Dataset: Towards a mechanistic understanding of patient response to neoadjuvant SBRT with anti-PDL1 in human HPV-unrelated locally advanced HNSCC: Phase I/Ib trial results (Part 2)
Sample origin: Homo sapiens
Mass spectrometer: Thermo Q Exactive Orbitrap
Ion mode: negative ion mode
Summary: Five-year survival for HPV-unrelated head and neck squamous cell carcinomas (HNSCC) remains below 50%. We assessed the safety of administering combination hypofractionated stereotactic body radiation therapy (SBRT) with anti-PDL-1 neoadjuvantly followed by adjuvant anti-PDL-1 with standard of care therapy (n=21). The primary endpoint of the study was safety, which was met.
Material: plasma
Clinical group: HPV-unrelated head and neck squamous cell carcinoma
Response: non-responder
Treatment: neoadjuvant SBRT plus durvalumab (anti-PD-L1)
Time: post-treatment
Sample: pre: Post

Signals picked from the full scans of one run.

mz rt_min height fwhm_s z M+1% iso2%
118.925 0.53 1.9e4 5 - - -
163.839 0.53 1.7e4 20 - - -
208.939 0.53 1.4e4 5 - - -
147.920 0.53 1.2e4 16 - - -
324.499 0.54 9.0e4 2 - - -
346.495 0.54 7.1e4 2 - - -
280.526 0.54 6.9e4 2 - - -
280.028 0.54 6.6e4 2 - - -
317.990 0.54 5.4e4 2 - - -
347.493 0.54 4.4e4 2 - - -
281.035 0.54 3.8e4 2 - - -
561.061 0.54 2.5e4 2 - - -
345.996 0.55 1.6e5 4 - - -
678.039 0.55 1.6e5 2 - - -
971.128 0.56 8.8e4 2 - - -
124.043 0.56 8.1e4 1 - - -
303.002 0.56 7.5e4 1 - - -
124.014 0.56 1.7e5 2 - - -
969.130 0.56 1.6e5 3 - - -
260.011 0.56 1.2e5 2 - - -
123.019 0.56 8.2e4 1 - - -
186.979 0.56 5.5e4 2 - - -
176.001 0.57 1.5e5 2 - - -
258.005 0.57 9.4e4 2 - - -
185.092 0.57 8.2e4 2 - - -
90.008 0.58 1.2e5 2 - - -
254.993 0.58 1.3e5 2 - - -
449.152 0.59 1.5e5 3 - - -
141.066 0.59 1.3e5 2 - - -
142.899 0.59 1.2e5 3 - - -
72.007 0.59 1.2e5 2 - - -
203.098 0.60 1.5e5 3 - - -
87.028 0.61 1.3e5 3 - - -
212.958 0.62 1.7e5 2 - - -
130.050 0.62 1.7e5 1 - - -
105.018 0.63 1.4e5 3 - - -
96.008 0.63 1.0e5 3 - - -
187.876 0.64 1.6e5 1 - - -
100.003 0.64 5.0e4 3 - - -
230.080 0.65 1.7e5 2 - - -
248.864 0.65 1.7e5 1 - - -
250.861 0.65 1.5e5 1 - - -
84.008 0.65 1.4e5 3 - - -
320.806 0.65 1.4e5 1 - - -
173.103 0.65 9.0e4 13 - - -
161.993 0.65 1.6e5 1 - - -
125.034 0.65 1.6e5 3 - - -
103.951 0.65 1.6e5 2 - - -
326.919 0.65 1.6e5 2 - - -
176.927 0.65 1.4e5 1 - - -
298.887 0.65 1.2e5 2 - - -
136.050 0.66 1.7e5 2 - - -
187.001 0.66 1.6e5 1 - - -
107.024 0.66 1.5e5 3 - - -
366.937 0.66 1.5e5 1 - - -
186.917 0.66 1.4e5 1 - - -
352.922 0.66 1.4e5 1 - - -
350.963 0.66 1.4e5 1 - - -
336.947 0.66 1.3e5 1 - - -
322.893 0.66 1.0e5 1 - - -
416.953 0.66 1.0e5 1 - - -
172.022 0.66 9.6e4 1 - - -
338.906 0.66 8.8e4 1 - - -
411.982 0.66 8.5e4 3 - - -
271.007 0.66 8.5e4 1 - - -
148.050 0.66 7.3e4 2 - - -
256.903 0.66 6.1e4 2 - - -
125.023 0.66 1.7e5 2 - - -
183.015 0.66 1.5e5 1 - - -
142.011 0.66 1.5e5 2 - - -
268.104 0.66 1.5e5 1 - - -
380.914 0.66 1.4e5 2 - - -
337.054 0.66 1.4e5 1 - - -
73.028 0.66 1.4e5 2 - - -
366.898 0.66 1.4e5 1 - - -
418.912 0.66 1.4e5 1 - - -
277.033 0.66 1.4e5 1 - - -
336.971 0.66 1.3e5 4 - - -
514.930 0.66 1.2e5 1 - - -
418.974 0.66 1.1e5 4 - - -
110.035 0.66 1.0e5 3 - - -
469.029 0.66 1.0e5 1 - - -
298.911 0.66 9.7e4 1 - - -
137.034 0.66 9.3e4 2 - - -
285.989 0.66 8.4e4 4 - - -
102.055 0.67 1.7e5 1 - - -
120.011 0.67 1.7e5 1 - - -
91.029 0.67 1.6e5 11 - - -
65.013 0.67 1.5e5 3 - - -
323.038 0.67 1.1e5 1 - - -
523.001 0.67 8.4e4 5 - - -
309.023 0.67 7.3e4 1 - - -
100.039 0.67 5.6e4 2 - - -
222.049 0.68 9.3e4 3 - - -
500.977 0.68 6.2e4 4 - - -
598.892 0.68 4.8e4 3 - - -
168.077 0.68 6.7e4 2 - - -
236.065 0.68 5.0e4 2 - - -
216.031 0.69 1.7e5 1 - - -
200.032 0.69 1.2e5 1 - - -
252.046 0.69 9.9e4 2 - - -
350.023 0.69 7.5e4 1 - - -
134.027 0.69 7.2e4 1 - - -
320.034 0.69 6.4e4 2 - - -
100.932 0.69 1.4e5 3 - - -
130.943 0.69 1.2e5 3 - - -
638.911 0.69 9.1e4 5 - - -
307.985 0.69 8.1e4 5 - - -
704.939 0.69 7.3e4 4 - - -
392.940 0.69 5.1e4 6 - - -
650.968 0.69 4.7e4 3 - - -
284.033 0.69 3.7e4 3 - - -
471.991 0.69 3.1e4 3 - - -
654.884 0.69 3.0e4 4 - - -
109.985 0.69 2.5e4 7 - - -
486.961 0.70 1.7e5 5 - - -
606.962 0.70 1.1e5 5 - - -
568.965 0.70 1.1e5 4 - - -
508.985 0.70 9.6e4 5 - - -
624.895 0.70 9.5e4 5 - - -
620.978 0.70 7.9e4 4 - - -
652.926 0.70 6.2e4 5 - - -
706.898 0.70 6.0e4 5 - - -
502.935 0.70 5.9e4 5 - - -
271.070 0.70 5.5e4 4 - - -
361.957 0.70 5.3e4 6 - - -
688.965 0.70 4.5e4 4 - - -
446.912 0.70 3.9e4 5 - - -
718.955 0.70 3.5e4 3 - - -
702.980 0.70 3.3e4 1 - - -
666.941 0.70 2.7e4 2 - - -
622.936 0.70 1.3e5 5 - - -
556.907 0.70 1.2e5 5 - - -
406.917 0.70 9.9e4 6 - - -
570.923 0.70 9.7e4 5 - - -
636.952 0.70 9.7e4 5 - - -
690.924 0.70 7.7e4 5 - - -
420.932 0.70 7.1e4 5 - - -
720.913 0.70 6.0e4 4 - - -
674.950 0.70 5.1e4 5 - - -
640.869 0.70 4.3e4 4 - - -
582.980 0.70 3.9e4 3 - - -
348.934 0.70 3.8e4 6 - - -
528.915 0.70 3.7e4 4 - - -
722.872 0.70 3.6e4 3 - - -
558.905 0.70 3.5e4 3 - - -
324.953 0.70 3.3e4 4 - - -
338.929 0.70 3.2e4 4 - - -
708.857 0.70 3.1e4 4 - - -
544.889 0.70 3.1e4 3 - - -
310.898 0.70 3.0e4 5 - - -
402.938 0.70 2.4e4 2 - - -
542.891 0.72 1.2e5 5 - - -
578.931 0.72 9.8e4 5 - - -
480.954 0.72 7.7e4 5 - - -
676.908 0.72 7.7e4 4 - - -
294.963 0.72 6.1e4 5 - - -
362.950 0.72 4.8e4 5 - - -
279.953 0.72 4.6e4 6 - - -
744.896 0.72 4.2e4 4 - - -
310.938 0.72 3.9e4 4 - - -
576.973 0.72 3.7e4 3 - - -
324.913 0.72 3.5e4 4 - - -
474.944 0.72 3.3e4 4 - - -
391.947 0.72 3.3e4 3 - - -
150.066 0.72 3.3e4 5 - - -
584.876 0.72 2.4e4 3 - - -
490.877 0.72 2.1e4 3 - - -
165.013 0.72 2.1e4 3 - - -
608.921 0.72 1.5e5 5 - - -
592.947 0.72 1.1e5 5 - - -
494.970 0.72 1.0e5 5 - - -
610.879 0.72 8.4e4 5 - - -
263.979 0.72 8.3e4 7 - - -
692.882 0.72 6.4e4 4 - - -
660.934 0.72 5.1e4 4 - - -
378.925 0.72 4.6e4 5 - - -
562.957 0.72 3.7e4 4 - - -
405.962 0.72 3.0e4 3 - - -
132.056 0.74 2.3e4 8 - - -
594.905 0.74 1.2e5 5 - - -
213.085 0.74 1.1e5 9 - - -
474.904 0.74 1.1e5 5 - - -
528.876 0.74 1.1e5 5 - - -
460.888 0.74 8.9e4 5 - - -
564.915 0.74 8.5e4 5 - - -
662.893 0.74 7.4e4 5 - - -
678.866 0.74 7.1e4 4 - - -
170.118 0.74 6.8e4 4 - - -
280.948 0.74 5.5e4 6 - - -
646.919 0.74 4.1e4 4 - - -
626.853 0.74 3.9e4 4 - - -
694.841 0.74 3.7e4 4 - - -
296.922 0.74 3.5e4 5 - - -
425.017 0.74 3.1e4 7 - - -
730.880 0.74 3.1e4 4 - - -
548.941 0.74 2.6e4 4 - - -
762.827 0.74 2.4e4 3 - - -
229.059 0.74 2.1e4 6 - - -
828.856 0.74 2.0e4 2 - - -
826.896 0.74 1.9e4 2 - - -
370.980 0.74 1.8e4 6 - - -
482.912 0.75 1.7e5 5 - - -
398.951 0.75 1.5e5 5 - - -
580.889 0.75 1.3e5 5 - - -
566.874 0.75 1.2e5 4 - - -
468.896 0.75 1.1e5 4 - - -
514.860 0.75 1.1e5 5 - - -
596.864 0.75 9.9e4 4 - - -
582.848 0.75 9.7e4 3 - - -
392.901 0.75 9.5e4 5 - - -
446.873 0.75 9.3e4 5 - - -
378.885 0.75 8.9e4 6 - - -
466.938 0.75 7.6e4 5 - - -
364.870 0.75 7.5e4 5 - - -
550.900 0.75 7.3e4 5 - - -
664.851 0.75 6.3e4 4 - - -
648.877 0.75 5.9e4 5 - - -
634.862 0.75 5.7e4 4 - - -
632.903 0.75 5.0e4 4 - - -
650.836 0.75 4.9e4 4 - - -
199.069 0.75 4.7e4 8 - - -
612.837 0.75 4.7e4 4 - - -
452.923 0.75 4.4e4 4 - - -
680.824 0.75 4.2e4 4 - - -
746.854 0.75 4.2e4 4 - - -
620.846 0.75 4.2e4 4 - - -
558.865 0.75 4.0e4 4 - - -
732.839 0.75 4.0e4 3 - - -
598.822 0.75 4.0e4 5 - - -
718.824 0.75 3.9e4 2 - - -
432.896 0.75 3.9e4 4 - - -
514.900 0.75 3.6e4 4 - - -
760.869 0.75 3.5e4 4 - - -
544.850 0.75 3.3e4 4 - - -
516.818 0.75 3.3e4 3 - - -
488.858 0.75 3.3e4 5 - - -
734.796 0.75 3.2e4 3 - - -
556.845 0.75 3.2e4 3 - - -
748.812 0.75 3.2e4 2 - - -
377.931 0.75 3.1e4 3 - - -
716.865 0.75 3.1e4 3 - - -
702.851 0.75 3.1e4 2 - - -
598.862 0.75 3.0e4 3 - - -
530.874 0.75 2.8e4 4 - - -
534.925 0.75 2.6e4 4 - - -
516.858 0.75 2.6e4 4 - - -
472.884 0.75 2.6e4 5 - - -
462.886 0.75 2.4e4 3 - - -
122.032 0.75 2.4e4 5 - - -
568.871 0.75 2.4e4 3 - - -
448.870 0.75 2.1e4 4 - - -
198.944 0.75 2.1e4 4 - - -
582.888 0.75 2.0e4 2 - - -
584.846 0.75 1.8e4 3 - - -
530.834 0.75 3.2e4 5 - - -
618.887 0.75 3.1e4 4 - - -
406.854 0.75 2.9e4 5 - - -
282.906 0.75 2.8e4 5 - - -
500.884 0.75 2.8e4 4 - - -
296.882 0.75 2.6e4 4 - - -
666.810 0.75 2.3e4 4 - - -
552.858 0.77 6.8e4 4 - - -
130.956 0.77 1.3e5 10 - - -
484.870 0.77 1.3e5 4 - - -
384.935 0.77 1.1e5 5 - - -
500.845 0.77 7.7e4 4 - - -
432.857 0.77 6.7e4 4 - - -
568.832 0.77 4.9e4 4 - - -
338.867 0.77 4.8e4 5 - - -
536.884 0.77 4.4e4 4 - - -
350.893 0.77 4.2e4 4 - - -
240.928 0.77 4.1e4 6 - - -
418.879 0.77 3.9e4 4 - - -
390.880 0.77 3.8e4 5 - - -
270.880 0.77 3.5e4 5 - - -
254.926 0.77 3.4e4 6 - - -
470.891 0.77 3.4e4 3 - - -
636.820 0.77 3.4e4 3 - - -
333.925 0.77 3.2e4 3 - - -
332.958 0.77 3.0e4 3 - - -
324.890 0.77 2.9e4 6 - - -
584.806 0.77 2.8e4 3 - - -
212.920 0.77 2.8e4 6 - - -
416.920 0.77 2.7e4 4 - - -
486.867 0.77 2.6e4 4 - - -
308.916 0.77 2.5e4 5 - - -
248.996 0.77 2.5e4 3 - - -
400.945 0.77 2.3e4 2 - - -
317.951 0.77 2.3e4 3 - - -
340.864 0.77 2.3e4 3 - - -
652.794 0.77 2.2e4 2 - - -
658.822 0.77 2.2e4 2 - - -
604.849 0.77 2.1e4 3 - - -
186.917 0.77 2.1e4 6 - - -
484.907 0.77 2.0e4 2 - - -
490.816 0.77 2.0e4 2 - - -
264.971 0.77 1.8e4 3 - - -
434.854 0.77 1.5e4 2 - - -
146.045 0.77 1.4e4 6 - - -
372.914 0.78 7.7e4 3 - - -
373.002 0.78 7.0e4 4 - - -
234.981 0.78 6.6e4 4 - - -
302.969 0.78 6.6e4 3 - - -
250.955 0.78 5.1e4 4 - - -
334.918 0.78 5.1e4 5 - - -
522.847 0.78 4.7e4 3 - - -
386.930 0.78 4.6e4 4 - - -
402.904 0.78 4.3e4 4 - - -
538.821 0.78 4.2e4 3 - - -
606.809 0.78 4.2e4 3 - - -
129.962 0.78 4.0e4 9 - - -
456.875 0.78 4.0e4 3 - - -
404.862 0.78 3.7e4 4 - - -
506.873 0.78 3.7e4 3 - - -
590.835 0.78 3.4e4 3 - - -
356.941 0.78 3.4e4 3 - - -
142.995 0.78 2.9e4 6 - - -
536.863 0.78 2.9e4 3 - - -
440.902 0.78 2.9e4 3 - - -
440.990 0.78 2.9e4 4 - - -
474.842 0.78 2.8e4 4 - - -
458.868 0.78 2.4e4 3 - - -
241.092 0.78 2.4e4 7 - - -
674.796 0.78 2.4e4 2 - - -
316.984 0.78 2.3e4 3 - - -
181.009 0.78 2.2e4 3 - - -
366.996 0.78 2.2e4 6 - - -
574.861 0.78 2.1e4 2 - - -
622.783 0.78 2.1e4 3 - - -
552.837 0.78 2.1e4 3 - - -
370.956 0.78 2.0e4 3 - - -
454.917 0.78 1.9e4 2 - - -
338.888 0.78 1.8e4 3 - - -
392.877 0.78 1.8e4 2 - - -
520.888 0.78 1.6e4 3 - - -
620.823 0.78 1.5e4 2 - - -
192.926 0.78 1.1e4 13 - - -
388.888 0.79 8.0e4 3 - - -
294.898 0.79 3.2e4 4 - - -
278.924 0.79 2.8e4 3 - - -
472.849 0.79 2.8e4 3 - - -
554.795 0.79 2.4e4 3 - - -
378.859 0.79 2.2e4 2 - - -
172.985 0.79 1.4e4 4 - - -
304.927 0.80 1.3e5 4 - - -
120.926 0.80 3.2e4 5 - - -
468.875 0.80 2.3e4 4 - - -
310.872 0.80 1.9e4 3 - - -
512.819 0.80 1.8e4 2 - - -
236.939 0.80 1.6e5 4 - - -
288.953 0.80 1.4e5 4 - - -
320.901 0.80 1.0e5 4 - - -
370.899 0.80 9.8e4 3 - - -
386.873 0.80 9.2e4 3 - - -
128.979 0.80 8.4e4 4 - - -
252.913 0.80 7.1e4 4 - - -
318.943 0.80 6.7e4 4 - - -
454.860 0.80 5.9e4 4 - - -
354.925 0.80 5.8e4 3 - - -
166.993 0.80 5.8e4 6 - - -
92.927 0.80 5.5e4 14 - - -
470.834 0.80 5.0e4 4 - - -
438.886 0.80 4.7e4 4 - - -
334.859 0.80 4.7e4 3 - - -
336.875 0.80 4.3e4 4 - - -
402.847 0.80 3.7e4 3 - - -
426.865 0.80 3.5e4 3 - - -
270.900 0.80 3.4e4 5 - - -
400.889 0.80 3.3e4 3 - - -
410.891 0.80 3.3e4 2 - - -
384.915 0.80 3.1e4 3 - - -
210.936 0.80 3.0e4 4 - - -
182.967 0.80 2.9e4 6 - - -
388.977 0.80 2.9e4 3 - - -
494.853 0.80 2.7e4 2 - - -
442.839 0.80 2.5e4 3 - - -
452.902 0.80 2.4e4 3 - - -
226.910 0.80 2.4e4 4 - - -
376.843 0.80 2.4e4 2 - - -
236.922 0.80 2.3e4 3 - - -
276.908 0.80 2.3e4 3 - - -
484.850 0.80 2.1e4 3 - - -
444.831 0.80 2.1e4 3 - - -
320.884 0.80 2.0e4 3 - - -
360.869 0.80 1.9e4 2 - - -
510.826 0.80 1.9e4 3 - - -
422.912 0.80 1.8e4 3 - - -
304.908 0.80 1.7e4 4 - - -
562.841 0.80 1.7e4 2 - - -
478.878 0.80 1.7e4 2 - - -
180.930 0.80 1.6e4 10 - - -
286.874 0.80 1.6e4 3 - - -
368.940 0.80 1.5e4 4 - - -
232.944 0.80 1.5e4 6 - - -
486.807 0.80 1.4e4 2 - - -
242.884 0.80 1.2e4 2 - - -
146.982 0.80 1.1e4 2 - - -
310.854 0.80 1.0e4 4 - - -
250.898 0.81 1.5e5 4 - - -
